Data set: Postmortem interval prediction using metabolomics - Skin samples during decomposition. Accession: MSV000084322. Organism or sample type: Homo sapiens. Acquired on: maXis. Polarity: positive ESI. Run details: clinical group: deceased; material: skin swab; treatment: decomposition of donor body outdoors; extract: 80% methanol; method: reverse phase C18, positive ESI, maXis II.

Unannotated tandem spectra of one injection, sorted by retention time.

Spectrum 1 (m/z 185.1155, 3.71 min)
**intense [>40%]** 185.1140
**moderate [10-40%]** 120.0926 121.1057 163.1086 167.1017
**faint [<10%]** 99.0433 125.0675 181.9446

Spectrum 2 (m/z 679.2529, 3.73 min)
**intense [>40%]** 337.1054 365.1343
**moderate [10-40%]** 366.1424
**faint [<10%]** 203.1076 335.1716 335.1865 337.1723 338.1120 351.2202 407.2050

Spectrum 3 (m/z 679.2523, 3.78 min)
**intense [>40%]** 337.1035 365.1364
**moderate [10-40%]** 335.1773 338.1103 366.1383
**faint [<10%]** 107.0873 349.1683 351.2156 363.1761 365.0462

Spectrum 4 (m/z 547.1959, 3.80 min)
**intense [>40%]** 337.1035
**moderate [10-40%]** 233.0773 338.1070
**faint [<10%]** 320.1261 335.1828 335.2315 337.0194 339.1092 545.2365 545.2851

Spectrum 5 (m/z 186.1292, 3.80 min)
**intense [>40%]** 121.0724 123.0878 126.1281 157.1216 163.1206 164.1142 181.1265
**moderate [10-40%]** 109.0897 127.0980 166.0701

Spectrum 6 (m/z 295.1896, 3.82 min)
**intense [>40%]** 209.1177
**moderate [10-40%]** 109.0905 183.1388 209.0779 210.1226 259.1751 277.1752 278.1898 279.1320 293.1615

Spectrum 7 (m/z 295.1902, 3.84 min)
**intense [>40%]** 119.0875 209.1131 277.1770 293.1678
**moderate [10-40%]** 125.0551 183.1347 210.1204 241.1898 277.2125 293.1269

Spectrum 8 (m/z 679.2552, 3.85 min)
**intense [>40%]** 337.1040 365.1357
**moderate [10-40%]** 335.1821 338.1060 351.2150 366.1388
**faint [<10%]** 336.1851 361.1657 365.1972 367.2152

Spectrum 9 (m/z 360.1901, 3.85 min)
**intense [>40%]** 163.0734
**moderate [10-40%]** 105.0321 164.0832 205.1050 226.1532 249.1127 258.0753 324.2116 326.2376 343.1078

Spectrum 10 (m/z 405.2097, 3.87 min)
**intense [>40%]** 217.1105 227.1129 227.1291 228.1352 245.1341 337.1031 387.1922 388.2029 403.1755
**moderate [10-40%]** 231.0798

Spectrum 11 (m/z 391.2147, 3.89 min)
**intense [>40%]** 391.2108
**moderate [10-40%]** 189.1137 217.1425 373.2250 389.1524 389.2021
**faint [<10%]** 203.1267 245.1346 277.1452 355.2097

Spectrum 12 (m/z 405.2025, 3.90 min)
**intense [>40%]** 227.1217 269.1412 387.1987 403.1744 403.2172
**moderate [10-40%]** 199.1027 209.1141 265.1270 339.2326 385.2195

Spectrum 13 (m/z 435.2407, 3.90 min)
**intense [>40%]** 435.2377
**moderate [10-40%]** 433.2228
**faint [<10%]** 171.1230 195.0631 224.1036 233.0788 249.1022 275.1544 353.2098 379.2961

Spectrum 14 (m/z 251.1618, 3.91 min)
**intense [>40%]** 251.1600
**faint [<10%]** 137.0959 165.0829 177.0848 179.1095 194.1140 217.1335 233.0971 235.1647 249.1496

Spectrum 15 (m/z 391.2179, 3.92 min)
**intense [>40%]** 373.2213 391.2127
**moderate [10-40%]** 203.1303 231.1232 245.1394 355.2113 374.2258 389.1996
**faint [<10%]** 175.0974 227.1283

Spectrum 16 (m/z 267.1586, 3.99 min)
**intense [>40%]** 97.0619 105.0334 139.1049 155.1140 165.1340 169.0720 171.1378 223.2182 249.1465 251.1579

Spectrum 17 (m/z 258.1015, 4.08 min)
**intense [>40%]** 105.0322 197.0098 215.0221 258.1020
**moderate [10-40%]** 160.9920 163.0775 164.0788 178.9931 191.0591 240.1385

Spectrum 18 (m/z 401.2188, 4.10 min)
**intense [>40%]** 401.2162
**moderate [10-40%]** 97.0954 213.0988 227.1274 258.0994 399.3065
**faint [<10%]** 111.0701 125.0862 181.0893 283.1602

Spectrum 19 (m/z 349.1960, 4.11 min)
**intense [>40%]** 349.1985
**faint [<10%]** 123.0821 167.1236 173.1212 191.0688 195.1226 213.1464 215.0935 296.2330 297.1705

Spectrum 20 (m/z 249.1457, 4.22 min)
**intense [>40%]** 249.1426
**faint [<10%]** 161.1022 172.1210 173.1010 193.1341 197.0182 213.1408 214.1362 215.1335 231.0475

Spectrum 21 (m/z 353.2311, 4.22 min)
**intense [>40%]** 235.1339 351.2210
**moderate [10-40%]** 175.1052 175.1163 176.0997 195.1056 222.0546 243.1284 277.0915 335.1802

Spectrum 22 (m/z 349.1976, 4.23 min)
**intense [>40%]** 347.1507 349.1946
**moderate [10-40%]** 173.1347 187.1342 245.1495 273.0555 277.2165 312.2252 313.2194 331.1949

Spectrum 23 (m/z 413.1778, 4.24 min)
**intense [>40%]** 125.0919 149.0620 183.1043 189.1122 193.0919 203.0947 235.1276 295.1550 411.1762 411.2163

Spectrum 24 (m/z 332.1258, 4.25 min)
**intense [>40%]** 149.0595
**moderate [10-40%]** 99.0814 105.0211 149.0952 187.0753 202.1057 278.1330 295.1910 297.2243 304.0453

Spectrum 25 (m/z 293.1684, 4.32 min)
**intense [>40%]** 99.0449 123.0414 177.0916 184.0998 191.1445 235.1350 257.1202 275.1974
**moderate [10-40%]** 183.0986 211.1135

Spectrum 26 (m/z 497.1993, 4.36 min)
**intense [>40%]** 261.1102 497.2020
**moderate [10-40%]** 262.1189 377.1635
**faint [<10%]** 233.0884 253.0997 259.0922 261.0598 477.2956 495.1986

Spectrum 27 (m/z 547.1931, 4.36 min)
**intense [>40%]** 337.1045
**moderate [10-40%]** 338.1120
**faint [<10%]** 233.0776 234.0762 261.1028 307.1615 309.1544 335.1782 339.1161 365.1422

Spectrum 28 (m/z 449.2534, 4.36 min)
**intense [>40%]** 447.2494
**moderate [10-40%]** 162.0612 225.0922 227.1063 261.1165 276.1381 317.2084 333.1554 351.1848 361.1889

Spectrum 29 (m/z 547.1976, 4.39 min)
**intense [>40%]** 337.1063
**moderate [10-40%]** 233.0791 338.1053
**faint [<10%]** 261.1147 333.1593 335.1836 337.0365 338.1471 545.2768 545.3248

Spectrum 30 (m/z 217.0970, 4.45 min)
**intense [>40%]** 105.0350 115.0722 131.9781 149.0497 157.0704 207.0289 215.0163
**moderate [10-40%]** 178.9765
